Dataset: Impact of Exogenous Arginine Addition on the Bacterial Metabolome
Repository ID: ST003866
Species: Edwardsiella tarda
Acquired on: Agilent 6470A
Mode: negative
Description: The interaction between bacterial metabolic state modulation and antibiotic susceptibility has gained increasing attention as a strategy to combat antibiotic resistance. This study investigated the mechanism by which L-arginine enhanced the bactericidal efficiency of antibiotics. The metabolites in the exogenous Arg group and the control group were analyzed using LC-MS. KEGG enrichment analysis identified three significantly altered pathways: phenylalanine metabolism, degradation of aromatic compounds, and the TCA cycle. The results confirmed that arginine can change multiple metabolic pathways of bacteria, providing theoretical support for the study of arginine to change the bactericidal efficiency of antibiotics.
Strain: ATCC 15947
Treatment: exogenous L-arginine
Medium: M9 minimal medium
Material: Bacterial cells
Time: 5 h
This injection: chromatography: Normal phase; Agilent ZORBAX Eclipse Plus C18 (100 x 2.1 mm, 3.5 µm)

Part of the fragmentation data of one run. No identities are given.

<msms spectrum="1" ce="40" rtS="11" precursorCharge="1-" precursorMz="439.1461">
<moz>78.9578 87.9239 99.9243 100.9241 103.9189 171.9447 173.8703 175.8494 193.8602 217.8602 219.8401 263.7763 267.8057 279.7690 281.8050 282.7993 283.8012 284.8126</moz>
<abundance>131 185 227 114 415 103 172 197 254 160 502 301 149 295 268 92 1000 91</abundance>
</msms>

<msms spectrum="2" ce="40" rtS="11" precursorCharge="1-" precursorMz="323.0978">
<moz>87.9241 102.9475 103.9191 104.9269 116.9634 130.8876 130.9426 132.9582 146.8824 146.9375 160.8618 160.8979 160.9531 162.8772 174.8777 175.8488 176.8574 178.8725 188.8940 190.8723 190.9275 193.8610 204.8893 206.9039 210.8632 212.8783 218.8389 218.8655 222.8629 232.8844 234.8633 234.8995 236.8784 250.8943 262.8578 280.8688</moz>
<abundance>236 308 511 57 213 709 87 71 66 258 106 56 150 150 1000 179 122 281 60 61 150 235 128 115 70 124 61 754 172 77 80 148 250 327 456 419</abundance>
</msms>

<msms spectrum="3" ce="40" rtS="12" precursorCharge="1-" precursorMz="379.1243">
<moz>87.9240 99.9245 100.9247 101.9235 102.9473 103.9191 115.9194 116.9273 146.9380 172.8621 176.8569 187.8498 188.8575 190.9275 193.8598 195.8758 205.8603 212.8778 216.8518 222.1690 222.1936 246.8099 263.7722 268.8140 271.8369 277.7899 278.7986 278.8549 279.7705 281.8062 282.7913 283.8009 290.8373 292.7763 308.8096 334.8248</moz>
<abundance>312 1000 109 97 146 509 127 114 164 559 122 300 322 136 176 121 528 136 149 129 136 145 138 133 114 117 373 103 108 108 109 494 108 195 148 140</abundance>
</msms>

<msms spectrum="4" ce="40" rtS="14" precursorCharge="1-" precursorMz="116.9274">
<moz>73.0283 99.9246 100.9247 116.9276</moz>
<abundance>24 198 26 1000</abundance>
</msms>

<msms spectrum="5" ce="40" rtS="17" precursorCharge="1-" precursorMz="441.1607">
<moz>87.9242 97.0464 99.9242 103.9190 146.8827 146.9588 174.9553 175.8485 176.8570 193.8598 207.9301 212.8780 217.8231 251.8091 258.1480 263.7749 263.8105 267.8083 279.7712 282.7936 283.8011 284.8029 301.8053 306.8283 411.3712</moz>
<abundance>210 91 126 282 101 84 116 191 88 215 65 74 739 91 67 159 74 91 337 168 1000 137 87 167 101</abundance>
</msms>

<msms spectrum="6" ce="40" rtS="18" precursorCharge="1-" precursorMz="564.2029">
<moz>131.9349 151.0988 182.6319 212.0422 218.6340 218.6591</moz>
<abundance>127 142 157 137 261 1000</abundance>
</msms>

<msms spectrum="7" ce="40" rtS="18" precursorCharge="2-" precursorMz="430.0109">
<moz>60.3834 70.2368 224.0005 224.0228 275.6158 506.3703 544.8893</moz>
<abundance>390 415 614 1000 395 399 492</abundance>
</msms>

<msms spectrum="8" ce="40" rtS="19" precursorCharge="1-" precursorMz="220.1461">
<moz>70.0481 148.0515 205.1227 206.1248 220.1463</moz>
<abundance>13 43 260 15 1000</abundance>
</msms>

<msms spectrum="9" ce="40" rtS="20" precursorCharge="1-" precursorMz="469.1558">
<moz>65.9256 97.8666 359.2313 378.7045 411.0166</moz>
<abundance>971 918 957 1000 972</abundance>
</msms>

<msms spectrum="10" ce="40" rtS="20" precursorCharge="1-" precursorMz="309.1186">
<moz>54.9468 58.0103 113.0225 165.8896 224.7414</moz>
<abundance>504 558 543 564 1000</abundance>
</msms>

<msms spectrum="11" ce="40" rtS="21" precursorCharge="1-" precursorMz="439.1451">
<moz>94.9324 220.0514 220.0774 243.7934 304.3004</moz>
<abundance>254 1000 427 263 272</abundance>
</msms>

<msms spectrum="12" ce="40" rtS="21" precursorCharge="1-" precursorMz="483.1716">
<moz>191.9168 217.1388 218.8908 220.2814</moz>
<abundance>193 206 177 1000</abundance>
</msms>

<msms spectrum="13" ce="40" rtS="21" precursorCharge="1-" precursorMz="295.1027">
<moz>64.9554 67.0051 84.0256 140.0550 260.9348</moz>
<abundance>864 1000 766 808 932</abundance>
</msms>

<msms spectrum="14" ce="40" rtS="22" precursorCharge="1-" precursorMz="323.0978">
<moz>81.0539 131.0379 153.0617 167.0834 257.8920</moz>
<abundance>684 640 600 1000 848</abundance>
</msms>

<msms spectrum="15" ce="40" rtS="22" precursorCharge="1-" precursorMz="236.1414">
<moz>151.0748 182.0547 219.9295 221.1186 236.1412</moz>
<abundance>117 99 500 185 1000</abundance>
</msms>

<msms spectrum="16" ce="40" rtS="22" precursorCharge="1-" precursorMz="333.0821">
<moz>99.0078 134.8286 151.9360 157.1573</moz>
<abundance>937 808 1000 813</abundance>
</msms>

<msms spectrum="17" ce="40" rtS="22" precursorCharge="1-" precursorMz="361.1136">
<moz>122.1103 143.0338 152.9621 172.8304 224.7457</moz>
<abundance>532 565 492 548 1000</abundance>
</msms>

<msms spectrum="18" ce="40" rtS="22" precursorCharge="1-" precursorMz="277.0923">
<moz>72.9920 121.0499 148.8590 223.1550</moz>
<abundance>533 386 419 1000</abundance>
</msms>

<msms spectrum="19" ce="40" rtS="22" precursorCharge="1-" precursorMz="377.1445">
<moz>58.8925 79.0180 89.0302 111.0443 202.7718</moz>
<abundance>485 1000 569 720 528</abundance>
</msms>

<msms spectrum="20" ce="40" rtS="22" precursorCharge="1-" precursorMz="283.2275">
<moz>59.0125 62.8912 69.0331 111.0802 152.8549 154.1013 196.8902 210.0642 233.9456 237.2224 283.2273</moz>
<abundance>115 75 84 88 72 102 83 86 91 121 1000</abundance>
</msms>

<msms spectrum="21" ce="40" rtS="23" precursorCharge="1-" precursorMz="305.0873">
<moz>62.3316 78.8621 99.0075 219.1824 219.2094</moz>
<abundance>193 214 295 1000 627</abundance>
</msms>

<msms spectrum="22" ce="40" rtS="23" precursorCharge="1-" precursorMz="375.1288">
<moz>51.0172 74.8734 280.8944 289.3448 295.2138 335.8253</moz>
<abundance>752 777 920 811 792 1000</abundance>
</msms>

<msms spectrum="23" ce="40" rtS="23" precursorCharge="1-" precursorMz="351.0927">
<moz>218.8451 218.8718 219.1337 309.7061</moz>
<abundance>567 1000 168 217</abundance>
</msms>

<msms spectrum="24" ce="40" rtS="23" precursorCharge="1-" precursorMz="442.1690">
<moz>100.8814 203.9790 204.0017 218.8551 220.2571 274.8310 277.0780 405.2021</moz>
<abundance>152 185 196 152 1000 174 174 185</abundance>
</msms>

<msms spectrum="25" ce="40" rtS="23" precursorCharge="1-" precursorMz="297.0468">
<moz>87.0075 149.0087 220.1581 264.9833 297.0462</moz>
<abundance>267 583 783 282 1000</abundance>
</msms>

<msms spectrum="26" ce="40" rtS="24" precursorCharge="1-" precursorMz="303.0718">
<moz>63.8907 111.0292 191.1901 297.9432 303.0692</moz>
<abundance>808 843 858 1000 988</abundance>
</msms>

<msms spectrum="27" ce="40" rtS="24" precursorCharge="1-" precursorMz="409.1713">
<moz>56.0047 156.1576 219.5484 322.8019</moz>
<abundance>146 145 1000 171</abundance>
</msms>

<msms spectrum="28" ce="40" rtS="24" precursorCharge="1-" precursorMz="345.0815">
<moz>77.0539 97.8919 165.9603 219.7599</moz>
<abundance>738 756 723 1000</abundance>
</msms>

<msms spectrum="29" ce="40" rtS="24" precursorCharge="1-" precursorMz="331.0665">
<moz>51.7205 70.6134 219.7443 224.7411 224.7638</moz>
<abundance>443 423 709 1000 429</abundance>
</msms>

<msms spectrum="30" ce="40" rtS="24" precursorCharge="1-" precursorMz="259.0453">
<moz>68.9966 74.9897 94.0659 131.8450 159.0783 259.0483</moz>
<abundance>920 999 819 759 808 1000</abundance>
</msms>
